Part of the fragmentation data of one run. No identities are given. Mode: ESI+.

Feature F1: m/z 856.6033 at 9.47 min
854.570   17
844.618   26
799.513   11
798.522   11
797.508   34
795.491   10
682.569   6
674.521   6
673.516   30
672.508   6
671.497   6
520.508   100
502.502   9
490.500   8
264.268   57
252.269   6
184.074   51
146.981   14

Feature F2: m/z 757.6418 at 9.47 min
614.566   3
613.551   6
185.076   6
184.073   100

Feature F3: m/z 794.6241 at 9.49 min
731.499   3
653.541   3
652.537   13
651.536   27
185.076   6
184.073   100

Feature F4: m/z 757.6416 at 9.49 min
614.556   3
613.551   5
185.076   5
184.073   100

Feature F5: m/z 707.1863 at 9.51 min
186.077   4
185.077   13
184.073   100
125.002   2

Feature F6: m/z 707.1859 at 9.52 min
186.074   4
185.075   13
184.073   100
124.999   3
86.094   2

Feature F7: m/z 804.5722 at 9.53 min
750.512   3
749.509   8
745.482   4
626.520   3
625.516   8
622.487   2
621.483   5
603.535   3
185.076   5
184.073   100
146.981   7
86.096   2

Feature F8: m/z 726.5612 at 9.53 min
724.547   6
723.541   8
665.471   12
664.468   35
586.529   8
585.525   13
542.486   7
541.478   9
540.476   32
392.291   10
390.276   17
339.288   13
338.276   31
337.273   100
184.072   100
146.980   11
95.085   6
86.095   6

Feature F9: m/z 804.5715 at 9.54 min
750.513   3
749.509   7
746.482   4
745.478   8
626.517   2
625.520   7
622.491   4
621.487   9
603.538   2
185.075   6
184.073   100
146.981   10
86.096   3

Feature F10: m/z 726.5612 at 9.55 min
724.543   10
723.548   16
665.474   9
664.465   23
586.526   6
585.524   13
541.481   7
540.475   34
392.288   11
390.275   11
339.287   7
338.276   29
337.275   91
185.076   6
184.073   100
146.981   10
121.101   7
86.096   7

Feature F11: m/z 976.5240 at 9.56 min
856.586   9
810.587   7
809.589   38
808.583   100
807.567   10
806.570   24
805.553   29
804.552   42
749.505   24
746.482   8
745.516   7
745.480   8
679.358   6
625.513   7
621.486   6
293.168   6
184.071   9
146.981   9

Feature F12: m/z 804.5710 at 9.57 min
750.512   4
749.511   10
747.487   4
746.481   8
745.478   19
626.520   3
625.517   8
623.495   2
622.491   9
621.486   22
603.532   3
599.507   4
185.076   6
184.073   100
146.981   15
86.096   5

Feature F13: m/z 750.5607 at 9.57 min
748.522   9
707.511   4
613.554   8
612.543   11
611.542   29
392.299   5
387.289   13
364.275   5
361.274   10
360.259   5
359.256   12
307.302   5
201.164   4
184.073   100
164.010   5
123.117   4
97.101   5
95.085   4

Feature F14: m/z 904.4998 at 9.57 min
902.487   7
833.648   5
802.537   5
764.558   4
743.507   5
603.255   10
602.254   10
455.222   5
346.025   4
306.981   20
305.981   100
303.990   5
283.026   7
184.074   15
103.075   6
89.061   5

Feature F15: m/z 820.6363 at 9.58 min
818.604   7
817.587   11
816.588   15
808.590   4
804.552   7
759.541   9
758.522   14
757.516   15
633.523   3
612.538   3
611.539   4
305.987   4
186.075   5
185.074   13
184.073   100
146.981   4
124.999   3
86.096   4

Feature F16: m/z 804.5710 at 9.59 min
750.510   4
749.509   13
747.483   5
746.483   16
745.479   33
626.520   3
625.518   9
623.491   4
622.488   16
621.486   37
603.534   3
600.510   2
599.503   5
185.078   4
184.073   100
146.981   21
86.096   7

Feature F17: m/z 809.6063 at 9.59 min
807.571   4
806.568   9
805.557   8
750.514   4
749.507   10
747.490   3
746.480   4
626.521   3
625.517   8
623.495   3
622.489   5
603.535   2
185.076   6
184.073   100
146.981   9
86.096   3

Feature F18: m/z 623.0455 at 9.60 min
558.015   32
541.011   14
540.006   100
477.988   32
475.994   22
457.991   5
455.985   13
415.975   10
413.977   11
395.963   5
393.970   18
373.961   5
339.253   9

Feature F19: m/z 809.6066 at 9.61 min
807.569   4
806.566   10
805.556   9
750.510   4
749.510   11
747.488   4
746.480   6
626.521   4
625.516   10
623.493   4
622.490   7
603.534   3
185.076   6
184.073   100
146.981   9
86.096   3

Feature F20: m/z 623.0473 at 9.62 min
620.493   8
619.490   13
558.021   23
541.008   11
540.006   100
477.987   24
475.993   20
457.992   5
455.983   15
415.970   15
413.980   8
393.970   17
351.961   7
349.966   7
339.253   19
333.950   5
331.955   10
289.945   6

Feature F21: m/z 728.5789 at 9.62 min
590.538   2
589.518   5
587.537   4
586.531   3
585.520   3
523.466   2
392.289   4
391.280   2
390.276   5
339.287   5
338.277   11
337.274   61
294.322   2
263.236   3
185.077   3
184.073   100
146.980   3
86.097   2

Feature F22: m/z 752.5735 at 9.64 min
750.557   4
707.500   5
690.480   3
637.393   4
613.558   13
612.538   12
611.536   16
390.273   3
387.288   7
361.278   5
359.257   10
201.168   3
184.073   100
164.009   7
133.084   4
124.999   3
107.086   4
85.100   4

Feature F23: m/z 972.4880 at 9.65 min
835.650   5
832.584   7
809.591   10
808.580   29
807.564   8
806.564   20
805.555   57
804.554   100
747.501   6
746.483   12
745.482   13
669.459   5
633.642   6
625.498   6
622.485   6
621.488   8
229.131   5

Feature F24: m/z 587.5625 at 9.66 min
585.446   71
558.019   100
337.232   66
299.138   65
85.102   44

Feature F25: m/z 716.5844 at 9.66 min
713.352   4
672.589   3
537.507   4
536.509   9
519.492   7
518.494   30
506.493   5
297.203   4
282.282   7
265.271   11
264.269   37
252.269   6
237.219   3
185.076   13
184.073   100
133.089   5
115.118   3
101.098   4

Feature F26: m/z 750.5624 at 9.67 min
748.585   6
748.531   6
746.615   4
613.552   7
612.553   10
611.540   18
570.520   4
392.291   5
387.289   4
361.269   8
359.258   12
307.314   7
186.079   5
185.080   6
184.073   100
164.009   7
133.099   4
119.085   5

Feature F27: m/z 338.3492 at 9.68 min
296.329   26
135.116   34
128.105   26
121.101   47
114.091   34
111.080   38
109.101   33
107.085   54
100.075   80
97.100   57
97.064   70
95.085   52
93.069   55
86.059   24
83.085   91
81.071   43
79.054   23
69.070   100

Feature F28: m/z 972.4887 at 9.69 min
832.582   3
810.587   5
809.591   8
808.583   15
806.549   6
805.556   50
804.548   100
756.572   4
750.538   3
746.488   5
745.480   18
621.484   8
588.537   5
147.101   3

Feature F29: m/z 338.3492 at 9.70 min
149.132   34
135.116   27
125.097   18
121.100   31
114.090   29
111.079   20
109.101   29
107.085   44
100.075   35
97.101   39
97.065   22
95.085   74
93.070   40
86.059   23
83.085   100
81.070   37
79.056   19
69.069   70

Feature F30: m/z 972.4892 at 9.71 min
969.552   5
809.585   12
808.586   33
806.556   23
805.557   50
804.552   100
749.515   6
746.475   13
745.480   12
632.621   4
622.490   4
621.492   8
184.073   10

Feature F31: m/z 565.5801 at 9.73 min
563.429   6
328.343   6
327.336   24
312.314   6
311.319   23
310.309   100
309.323   11
299.304   21
289.006   6
284.292   5
283.281   26
282.280   81
281.295   13
237.117   10
219.101   6
203.053   6

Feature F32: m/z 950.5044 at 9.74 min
906.481   8
905.488   12
904.486   13
810.584   11
809.585   11
808.582   29
806.547   17
805.557   21
804.554   56
787.603   8
786.593   14
784.586   15
783.571   29
782.572   87
745.466   12
305.987   8
185.075   19
184.072   100

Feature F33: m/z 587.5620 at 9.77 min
585.490   100
585.293   46
558.015   39
283.108   54
193.085   59

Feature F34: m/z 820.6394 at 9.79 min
818.602   7
817.588   10
816.584   9
808.583   5
805.560   4
759.536   6
758.529   6
757.516   10
634.538   5
633.522   3
621.482   4
612.548   3
478.334   3
185.077   10
184.072   100
146.979   8
133.084   4
86.096   9

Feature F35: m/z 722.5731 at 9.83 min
720.600   4
686.453   4
679.468   3
665.475   6
664.471   9
540.473   7
390.278   5
364.262   6
363.288   33
338.282   3
337.271   26
305.291   4
279.264   4
185.076   11
184.073   100
181.087   4
123.117   4
86.094   6

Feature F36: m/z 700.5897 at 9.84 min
683.563   5
682.557   9
521.508   8
520.509   15
504.511   3
503.502   3
502.497   5
282.279   8
265.270   17
264.267   73
256.262   3
252.269   6
236.237   2
185.077   6
184.073   100

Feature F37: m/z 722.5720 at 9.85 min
720.584   3
685.435   4
665.467   4
664.473   10
585.536   4
542.492   3
541.476   7
540.475   7
539.519   3
421.230   3
364.289   5
363.290   5
338.279   3
337.274   24
185.080   4
184.073   100
135.116   3
123.113   3

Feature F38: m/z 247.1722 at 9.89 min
148.087   14
125.090   4
124.086   100
107.059   15

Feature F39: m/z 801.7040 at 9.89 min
749.511   3
747.487   7
746.480   29
745.478   88
623.498   6
622.487   27
621.487   100
600.500   3
599.503   13
313.271   3
239.234   2
185.074   5
184.073   89
146.981   36
86.096   10

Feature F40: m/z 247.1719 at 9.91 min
149.092   5
148.086   13
125.089   7
124.087   100
107.061   12

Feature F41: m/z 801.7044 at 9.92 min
747.490   5
746.481   25
745.479   84
623.490   8
622.490   29
621.486   83
600.504   4
599.504   10
489.232   3
313.271   7
185.078   5
184.072   100
146.981   27
86.097   9

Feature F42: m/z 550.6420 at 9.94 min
547.441   67
299.060   67
197.077   66
179.060   100
137.054   67

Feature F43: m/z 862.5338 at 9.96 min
860.602   8
812.518   7
809.578   10
808.585   24
806.557   18
805.551   49
804.553   100
799.543   7
746.476   8
745.476   14
675.522   8
621.482   11
603.538   18
599.506   10
519.257   7
319.259   7
184.071   24
103.073   7

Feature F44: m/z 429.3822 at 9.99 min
309.172   8
219.136   17
206.122   6
205.122   20
203.109   11
191.106   31
187.112   11
178.096   13
177.092   33
167.074   9
166.093   14
165.090   100
163.110   18
153.095   7
137.094   12
109.102   7
81.070   10
71.085   7

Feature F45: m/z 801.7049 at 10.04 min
798.539   4
755.501   4
747.488   4
746.481   13
745.478   49
623.496   4
622.487   20
621.487   51
600.505   4
599.506   8
313.276   3
185.077   4
184.073   100
146.981   20
86.097   7

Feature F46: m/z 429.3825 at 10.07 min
233.153   5
207.102   5
206.125   5
205.122   16
203.106   5
193.084   6
191.107   20
177.090   22
167.069   18
166.094   8
165.090   100
165.054   6
163.111   19
151.074   14
149.095   14
137.095   8
135.078   6
109.102   8

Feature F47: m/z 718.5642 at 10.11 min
669.410   6
578.522   22
577.524   60
575.493   4
467.290   4
421.235   4
252.095   5
223.093   6
185.075   9
184.072   100
125.000   5
123.043   8
95.083   5

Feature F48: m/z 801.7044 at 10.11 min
799.552   4
798.536   7
756.502   4
755.499   8
746.478   18
745.477   43
657.528   3
622.489   19
621.484   50
600.514   3
599.503   8
385.271   4
369.190   3
185.076   10
184.073   100
146.981   21
124.999   3
86.096   11

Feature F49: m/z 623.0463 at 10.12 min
559.020   5
558.014   28
541.013   13
540.006   100
478.998   6
477.987   38
475.996   18
455.985   18
415.971   15
413.974   9
395.969   8
393.969   19
262.253   34

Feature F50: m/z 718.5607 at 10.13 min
715.539   5
579.528   3
578.523   10
577.518   53
575.194   3
547.289   3
517.378   4
393.184   3
339.291   3
239.230   3
237.107   3
185.074   5
184.073   100
153.058   5

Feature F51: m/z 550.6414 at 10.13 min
547.357   73
371.105   61
309.162   62
298.345   61
237.108   100
235.094   70
209.131   69
209.082   59
197.136   86
184.124   89
173.130   68
157.097   99
137.056   94
123.044   74
121.099   86

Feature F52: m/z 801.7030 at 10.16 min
799.544   6
798.555   4
756.501   4
755.502   4
747.492   6
746.481   15
745.478   45
623.520   4
622.499   11
621.485   58
599.508   9
313.275   4
185.075   6
184.072   100
164.006   6
146.981   17
133.085   3
86.097   6

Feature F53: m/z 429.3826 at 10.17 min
233.154   6
219.137   7
205.121   22
201.126   5
191.106   17
177.089   20
175.111   7
167.068   5
166.094   13
165.090   100
164.114   5
163.111   17
159.115   5
149.095   17
137.095   6
135.080   5
107.085   6
95.084   5

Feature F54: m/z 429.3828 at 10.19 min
275.200   5
220.143   5
219.138   8
206.125   5
205.122   20
201.127   6
191.105   14
177.091   17
175.112   7
173.093   5
167.067   6
166.095   9
165.090   100
163.111   17
149.096   15
137.096   9
95.084   5
81.071   4

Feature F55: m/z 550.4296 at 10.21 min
209.128   43
198.140   32
197.130   56
193.083   34
185.129   77
184.120   27
183.118   42
175.149   36
173.131   97
169.100   29
159.118   27
147.115   47
145.100   100
137.095   38
133.100   31
131.087   51
121.102   44
107.086   27

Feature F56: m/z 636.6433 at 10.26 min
634.594   6
634.157   10
633.465   9
633.156   7
618.616   7
323.143   6
309.173   9
293.136   6
282.278   21
278.285   7
268.300   8
266.282   7
265.271   17
264.269   100
252.266   11
250.250   10
137.059   7
123.041   9

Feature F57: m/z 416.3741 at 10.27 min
193.082   7
192.107   6
191.105   15
184.075   5
177.097   6
163.074   5
152.079   17
151.074   100
150.068   23
135.071   4
123.081   10
123.041   7
122.073   7
121.065   5

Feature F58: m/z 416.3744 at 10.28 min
191.104   14
177.089   6
176.084   2
165.085   2
163.076   6
163.014   3
153.083   3
152.081   13
151.075   100
151.048   2
150.068   25
140.983   3
138.068   4
135.080   4
123.079   5
122.072   10
107.047   6
86.096   3

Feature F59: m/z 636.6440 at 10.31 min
634.152   4
633.493   4
618.611   9
616.623   5
365.199   3
283.289   4
282.279   16
269.265   4
268.294   7
268.260   4
265.272   22
264.269   100
253.275   4
252.269   4
250.252   15
238.255   4
185.135   4
125.023   3

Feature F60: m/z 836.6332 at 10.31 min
836.626   5
834.599   19
833.576   7
832.565   7
776.597   3
775.523   3
773.500   5
695.443   2
651.524   3
649.505   4
627.526   2
251.121   2
247.831   2
185.079   5
184.073   100
184.046   3
146.980   4
86.096   7

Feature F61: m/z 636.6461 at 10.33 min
635.144   4
633.575   3
618.627   3
601.606   3
283.282   3
282.280   21
268.262   3
266.286   4
265.271   16
264.268   100
253.272   5
252.269   11
251.123   3
250.254   16
193.081   3

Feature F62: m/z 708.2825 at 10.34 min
705.513   10
705.478   9
669.242   29
668.229   17
667.240   40
653.195   5
652.474   20
595.606   5
551.333   8
528.483   8
495.260   6
365.184   5
309.172   7
283.122   5
220.108   5
185.073   6
184.074   100
69.063   5

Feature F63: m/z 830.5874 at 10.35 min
829.043   5
827.471   3
826.563   3
774.502   4
773.503   11
772.500   36
771.495   60
649.502   9
648.508   19
647.499   58
626.516   5
625.521   13
489.225   4
223.091   4
184.073   100
146.981   39
133.089   3
86.097   11

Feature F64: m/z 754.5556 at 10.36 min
696.461   5
695.460   9
573.462   3
572.476   2
571.471   10
550.488   3
549.490   4
521.255   2
439.191   2
389.307   3
363.294   2
345.157   2
185.082   2
184.072   100
164.112   2
146.980   9

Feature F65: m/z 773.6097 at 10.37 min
771.581   3
770.575   3
731.497   3
635.535   3
629.548   5
628.542   8
627.531   3
392.295   9
386.275   10
385.273   41
307.300   5
185.078   5
184.073   100
164.006   4
135.117   3
105.069   6
86.096   3
81.068   3

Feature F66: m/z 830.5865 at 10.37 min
827.696   5
774.582   9
774.508   5
773.501   12
772.491   32
771.496   67
659.621   5
658.619   8
649.510   13
648.508   33
647.496   64
626.517   8
625.520   12
185.074   8
184.072   100
164.994   6
146.981   43
86.096   21

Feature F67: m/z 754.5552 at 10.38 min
751.586   11
750.576   4
696.458   6
695.457   8
611.544   3
572.478   3
571.469   7
550.498   2
549.487   4
522.374   2
392.300   2
389.305   4
364.261   2
363.295   3
184.073   100
147.100   2
146.980   14
86.095   4

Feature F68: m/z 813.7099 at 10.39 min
811.601   4
810.594   9
809.590   13
794.679   3
750.516   2
632.631   3
614.619   2
265.273   3
264.268   10
186.077   3
185.076   10
184.073   100

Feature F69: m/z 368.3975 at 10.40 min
284.299   28
237.110   34
221.120   26
209.082   29
179.102   30
163.071   32
123.082   44
114.089   39
102.091   100
88.075   86
85.102   28
79.054   43
67.053   32

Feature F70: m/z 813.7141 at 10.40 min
811.596   6
810.599   10
809.589   11
795.694   2
794.687   5
750.511   2
633.647   3
632.635   5
355.074   2
299.062   2
264.268   13
186.078   5
185.076   14
184.073   100
146.980   5
124.999   3
86.097   2

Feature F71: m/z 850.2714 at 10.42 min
447.119   10
446.122   10
445.122   16
430.090   15
429.088   30
373.099   9
372.102   43
371.101   69
359.026   9
357.072   13
356.068   37
355.070   100
299.064   15
297.079   14
282.050   8
281.047   11
223.063   16
184.075   13

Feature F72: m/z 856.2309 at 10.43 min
854.461   45
853.695   44
505.327   28
375.090   35
374.096   28
373.102   100
371.100   71
359.026   34
358.069   66
357.071   85
356.072   61
355.068   96
305.983   42
299.063   38
268.993   26
224.060   29
223.058   34
184.070   58

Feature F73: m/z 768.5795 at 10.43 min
766.574   3
766.397   2
713.621   3
631.596   3
629.531   3
628.539   15
627.537   35
624.512   2
481.258   2
445.412   2
399.199   3
341.310   10
251.119   3
186.075   3
185.078   6
184.073   100
164.005   3

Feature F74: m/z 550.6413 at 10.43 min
534.567   21
381.187   16
379.176   20
286.314   28
284.296   31
279.089   17
277.171   20
269.304   22
268.299   100
265.102   16
263.158   15
202.098   16
181.082   24

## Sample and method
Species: Homo sapiens
Acquired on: maXis
Run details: material: blood serum; clinical group: inflammatory bowel disease
Data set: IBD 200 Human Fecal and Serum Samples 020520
